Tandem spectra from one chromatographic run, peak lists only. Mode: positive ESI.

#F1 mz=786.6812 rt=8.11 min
mz <- c(184.073, 606.617, 624.629)
ab <- c(999, 581, 875)

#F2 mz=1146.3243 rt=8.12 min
mz <- c(207.034, 221.083, 267.001, 281.051, 341.017, 355.068, 371.101, 429.092, 445.118, 445.140, 503.086, 503.109, 519.129, 651.154, 725.168, 806.126, 835.153, 835.177, 835.645, 835.677, 835.706, 836.132, 836.177, 1111.284, 1111.356, 1116.332, 1146.331)
ab <- c(7, 11, 5, 35, 48, 122, 104, 116, 55, 15, 5, 35, 11, 11, 6, 8, 16, 27, 8, 72, 17, 8, 135, 123, 9, 6, 999)

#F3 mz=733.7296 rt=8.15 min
mz <- c(88.110, 88.116, 184.073, 185.078, 239.238, 313.279, 314.285, 420.322, 421.314, 421.326, 592.570, 628.597, 632.535, 646.631, 698.565, 731.201, 733.727)
ab <- c(43, 160, 779, 167, 49, 262, 84, 75, 38, 52, 64, 76, 155, 206, 136, 57, 999)

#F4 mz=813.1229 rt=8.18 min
mz <- c(124.996, 184.074, 265.275, 266.277, 341.309, 627.526, 627.554, 628.536, 632.604, 632.624, 632.651, 633.647, 650.644, 650.669, 650.692, 651.651, 753.495, 753.530, 753.578, 754.588, 795.664)
ab <- c(61, 999, 67, 59, 76, 137, 160, 458, 69, 479, 160, 69, 350, 70, 46, 244, 200, 200, 75, 100, 77)

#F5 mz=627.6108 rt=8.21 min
mz <- c(313.274, 314.279, 327.291, 328.294, 339.291, 340.294, 353.306, 354.309, 592.540, 610.549)
ab <- c(48, 45, 189, 260, 205, 245, 42, 55, 999, 90)

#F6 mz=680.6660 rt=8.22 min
mz <- c(439.206, 495.266, 551.327, 607.392, 663.457, 680.660)
ab <- c(42, 190, 238, 307, 999, 77)

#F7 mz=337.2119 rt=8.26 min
mz <- c(59.063, 279.090, 337.213)
ab <- c(999, 47, 520)

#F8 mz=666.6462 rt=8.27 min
mz <- c(313.273, 314.279, 315.280, 339.290, 340.294, 341.299, 342.308, 364.294, 365.302, 366.309, 367.293, 392.324, 393.328, 631.559, 648.625, 649.569)
ab <- c(59, 85, 45, 73, 116, 101, 68, 49, 57, 56, 100, 61, 56, 999, 66, 256)

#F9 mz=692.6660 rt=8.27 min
mz <- c(59.063, 250.253, 301.143, 302.146, 311.258, 312.261, 318.287, 319.295, 339.290, 340.294, 341.297, 365.313, 366.308, 367.309, 391.318, 392.326, 393.329, 395.348, 413.269, 414.271, 420.357, 421.360, 423.361, 577.517, 616.602, 634.627, 657.571, 675.586, 692.661)
ab <- c(83, 8, 35, 18, 7, 8, 8, 6, 27, 41, 23, 7, 10, 8, 16, 32, 26, 5, 71, 96, 7, 6, 6, 57, 36, 7, 116, 117, 999)

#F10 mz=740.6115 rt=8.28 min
mz <- c(339.291, 365.308, 367.312, 441.338, 467.371, 599.499, 658.545, 705.587, 723.594, 740.622)
ab <- c(142, 33, 39, 85, 31, 56, 100, 194, 343, 999)

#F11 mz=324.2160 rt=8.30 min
mz <- c(149.024, 181.069, 205.088, 223.114, 240.119, 279.093, 279.160, 282.239, 307.222, 307.241, 324.218)
ab <- c(548, 68, 178, 133, 88, 53, 425, 32, 100, 44, 999)

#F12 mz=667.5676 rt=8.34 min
mz <- c(205.196, 206.197, 271.241, 272.244, 273.249, 289.252, 290.253, 291.259, 341.305, 342.309, 343.313, 344.316, 363.289, 364.292, 365.297, 366.295, 366.313, 367.288, 368.290, 395.313, 576.504, 631.566, 632.559, 649.633, 650.572)
ab <- c(40, 41, 78, 91, 64, 110, 198, 121, 399, 917, 993, 428, 63, 217, 233, 91, 42, 55, 73, 48, 60, 73, 999, 206, 476)

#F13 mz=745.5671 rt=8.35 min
mz <- c(323.224, 345.210, 401.234, 604.541, 685.507, 695.570, 745.557)
ab <- c(17, 186, 54, 79, 250, 19, 999)

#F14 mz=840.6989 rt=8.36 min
mz <- c(184.072, 292.299, 293.303, 642.650, 655.555, 657.634, 659.666, 660.655, 678.670, 699.627, 780.629, 781.628, 822.706, 840.704)
ab <- c(13, 13, 10, 25, 10, 63, 16, 72, 13, 20, 18, 179, 236, 999)

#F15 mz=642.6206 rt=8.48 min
mz <- c(339.290, 340.294, 341.301, 342.310, 343.313, 606.555, 607.559, 625.569)
ab <- c(106, 205, 240, 205, 140, 45, 999, 79)

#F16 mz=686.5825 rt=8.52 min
mz <- c(149.023, 167.035, 205.085, 261.151, 279.158, 385.343, 391.284, 404.289, 408.321, 576.515, 598.479, 628.631)
ab <- c(424, 133, 127, 55, 387, 45, 999, 61, 47, 64, 61, 61)

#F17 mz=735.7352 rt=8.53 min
mz <- c(88.113, 184.073, 185.075, 264.268, 321.212, 612.620, 630.614, 631.579, 648.627, 675.532, 735.734)
ab <- c(218, 52, 10, 30, 16, 14, 166, 12, 77, 23, 999)

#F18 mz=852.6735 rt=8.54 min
mz <- c(425.398, 647.633, 672.661, 711.629, 793.606, 834.721, 852.675)
ab <- c(20, 14, 23, 293, 104, 46, 999)

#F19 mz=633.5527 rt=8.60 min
mz <- c(266.284, 267.287, 284.295, 285.297, 615.627)
ab <- c(409, 300, 61, 50, 999)

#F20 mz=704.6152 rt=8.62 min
mz <- c(184.071, 311.279, 313.277, 325.281, 327.283, 327.300, 353.306, 355.308, 377.304, 381.337, 395.350, 405.329, 448.359, 646.604, 669.583, 687.598, 704.618)
ab <- c(27, 31, 30, 35, 38, 39, 45, 38, 33, 58, 39, 53, 29, 78, 672, 340, 999)

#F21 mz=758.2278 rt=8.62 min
mz <- c(147.066, 184.073, 207.030, 221.083, 267.000, 281.051, 295.106, 326.969, 341.017, 355.069, 415.036, 429.089, 503.108, 673.625, 698.551, 758.224)
ab <- c(18, 41, 13, 23, 9, 133, 8, 13, 68, 56, 43, 73, 90, 11, 9, 999)

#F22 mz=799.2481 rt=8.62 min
mz <- c(59.062, 149.022, 167.036, 184.074, 261.143, 391.284, 391.307, 392.288, 510.442, 517.436, 614.536, 658.573, 659.568, 695.578, 695.607, 781.657, 782.707, 799.241)
ab <- c(180, 74, 33, 78, 51, 107, 82, 330, 57, 58, 32, 65, 33, 75, 168, 89, 71, 999)

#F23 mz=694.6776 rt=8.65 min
mz <- c(59.063, 340.293, 381.303, 394.340, 395.318, 423.354, 575.502, 579.537, 659.589, 676.663, 677.598)
ab <- c(42, 47, 42, 48, 220, 100, 69, 309, 999, 100, 159)

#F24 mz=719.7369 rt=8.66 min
mz <- c(311.261, 312.265, 339.290, 340.293, 345.318, 346.317, 419.353, 420.358, 448.387, 604.534, 618.620, 684.603, 702.611, 719.735)
ab <- c(41, 40, 425, 352, 71, 69, 311, 462, 48, 90, 67, 986, 999, 97)

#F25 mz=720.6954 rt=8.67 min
mz <- c(59.063, 184.073, 245.194, 339.291, 340.295, 341.296, 346.322, 347.326, 419.356, 420.356, 421.361, 423.362, 449.384, 579.527, 579.557, 605.547, 619.631, 644.639, 685.608, 702.610, 702.668, 703.619, 720.696)
ab <- c(66, 8, 7, 32, 48, 22, 7, 7, 16, 45, 35, 32, 5, 22, 6, 31, 12, 32, 105, 8, 5, 117, 999)

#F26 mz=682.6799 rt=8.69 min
mz <- c(59.062, 339.292, 340.299, 341.296, 354.310, 355.312, 368.322, 381.342, 382.335, 383.313, 383.341, 395.336, 396.353, 409.331, 496.274, 497.271, 553.341, 609.380, 609.404, 619.616, 637.635, 645.581, 647.589, 665.461, 665.596, 682.675)
ab <- c(96, 100, 122, 76, 59, 43, 44, 53, 149, 62, 116, 47, 59, 46, 61, 143, 91, 49, 163, 177, 41, 67, 999, 949, 234, 926)

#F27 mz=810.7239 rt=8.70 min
mz <- c(184.072, 493.424, 495.446, 519.442, 521.455, 523.467, 547.471, 549.484, 575.508, 577.510, 625.515, 751.524, 775.678, 793.690)
ab <- c(99, 163, 67, 154, 999, 61, 269, 376, 146, 90, 55, 55, 264, 298)

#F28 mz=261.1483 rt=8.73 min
mz <- c(98.976, 99.980, 139.995, 141.007, 141.039, 149.021, 158.997, 159.032, 160.007, 201.060)
ab <- c(999, 309, 41, 183, 41, 42, 216, 346, 43, 340)

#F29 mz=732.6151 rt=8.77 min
mz <- c(184.073, 205.194, 271.246, 289.246, 339.283, 343.301, 355.294, 369.347, 381.300, 385.359, 387.358, 407.312, 409.334, 409.366, 411.348, 433.320, 433.335, 433.354, 435.349, 461.350, 461.371, 463.358, 463.381, 491.411, 545.447, 545.462, 571.487, 591.532, 627.533, 647.574, 655.562, 697.612, 715.587, 723.613, 730.269, 732.611)
ab <- c(120, 12, 13, 18, 10, 7, 8, 14, 42, 6, 50, 15, 121, 6, 7, 10, 21, 20, 18, 6, 9, 6, 19, 7, 7, 7, 10, 15, 54, 9, 13, 13, 69, 7, 6, 999)

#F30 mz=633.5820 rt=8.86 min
mz <- c(252.269, 253.273, 264.268, 265.272, 282.279, 283.282, 603.633, 615.628)
ab <- c(89, 64, 999, 735, 144, 96, 77, 417)

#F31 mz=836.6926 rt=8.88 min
mz <- c(519.440, 521.460, 536.433, 537.450, 545.456, 547.473, 549.490, 563.468, 564.475, 565.483, 573.486, 575.500, 577.516, 591.501, 651.532, 672.630, 783.687, 801.699, 819.707)
ab <- c(258, 125, 52, 189, 113, 999, 569, 132, 56, 166, 92, 423, 72, 152, 86, 44, 50, 593, 236)

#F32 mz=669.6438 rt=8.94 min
mz <- c(339.289, 340.294, 369.337, 370.339, 634.586, 652.596)
ab <- c(97, 88, 92, 112, 999, 47)

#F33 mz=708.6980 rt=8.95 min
mz <- c(59.063, 381.300, 383.314, 409.332, 437.363, 603.535, 632.631, 708.689)
ab <- c(102, 44, 41, 999, 55, 579, 44, 625)

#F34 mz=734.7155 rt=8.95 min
mz <- c(59.062, 184.072, 311.252, 381.300, 409.329, 435.346, 437.362, 463.379, 465.394, 489.403, 491.413, 493.428, 517.416, 519.442, 521.441, 545.445, 547.470, 549.471, 573.482, 575.501, 601.521, 629.549, 633.627, 633.652, 657.571, 657.591, 699.614, 717.622, 734.711)
ab <- c(104, 282, 32, 223, 290, 538, 351, 761, 93, 33, 355, 69, 45, 226, 41, 42, 632, 55, 91, 100, 196, 175, 62, 49, 125, 49, 158, 185, 999)

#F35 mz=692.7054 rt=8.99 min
mz <- c(59.063, 279.286, 301.141, 302.145, 341.303, 369.330, 391.318, 413.265, 414.270, 577.519, 634.657, 656.655, 657.590, 674.675, 675.608, 690.502, 692.698)
ab <- c(70, 16, 118, 92, 23, 27, 21, 250, 359, 206, 29, 17, 79, 137, 27, 23, 999)

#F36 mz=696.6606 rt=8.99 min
mz <- c(397.333, 409.331, 423.352, 424.387, 425.382, 549.492, 577.518, 581.540, 591.539, 661.602, 679.609)
ab <- c(216, 79, 341, 97, 135, 49, 106, 57, 105, 999, 82)

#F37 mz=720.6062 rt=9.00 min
mz <- c(311.256, 339.289, 421.368, 449.400, 685.613, 703.620)
ab <- c(58, 281, 301, 102, 999, 185)

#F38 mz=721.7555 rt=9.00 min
mz <- c(339.289, 340.292, 397.275, 421.367, 422.371, 450.404, 686.617, 704.628)
ab <- c(140, 135, 90, 127, 185, 63, 999, 166)

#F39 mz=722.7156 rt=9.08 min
mz <- c(59.063, 245.191, 423.351, 451.379, 522.525, 603.534, 687.616, 705.629)
ab <- c(48, 44, 999, 84, 72, 458, 245, 50)

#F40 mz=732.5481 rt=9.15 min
mz <- c(184.073, 272.925, 367.337, 368.344, 369.336, 409.363, 553.176, 573.499, 575.494, 599.526, 601.522, 714.639, 715.599, 732.553)
ab <- c(146, 9, 11, 12, 9, 8, 6, 11, 16, 6, 10, 6, 38, 999)

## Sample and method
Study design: Huh-7 (HuH-7 Lok) hepatoma cells with stable overexpression or shRNA knockdown of NAFLD-associated genes (GCKR, PPP1R3B, TM6SF2) were lipid-starved and loaded with oleic acid. Untargeted lipidomics compares each modified line with its vector or non-targeting control.
Sample: run type: pooled QC; method: positive mode QTOF lipidomics
Project: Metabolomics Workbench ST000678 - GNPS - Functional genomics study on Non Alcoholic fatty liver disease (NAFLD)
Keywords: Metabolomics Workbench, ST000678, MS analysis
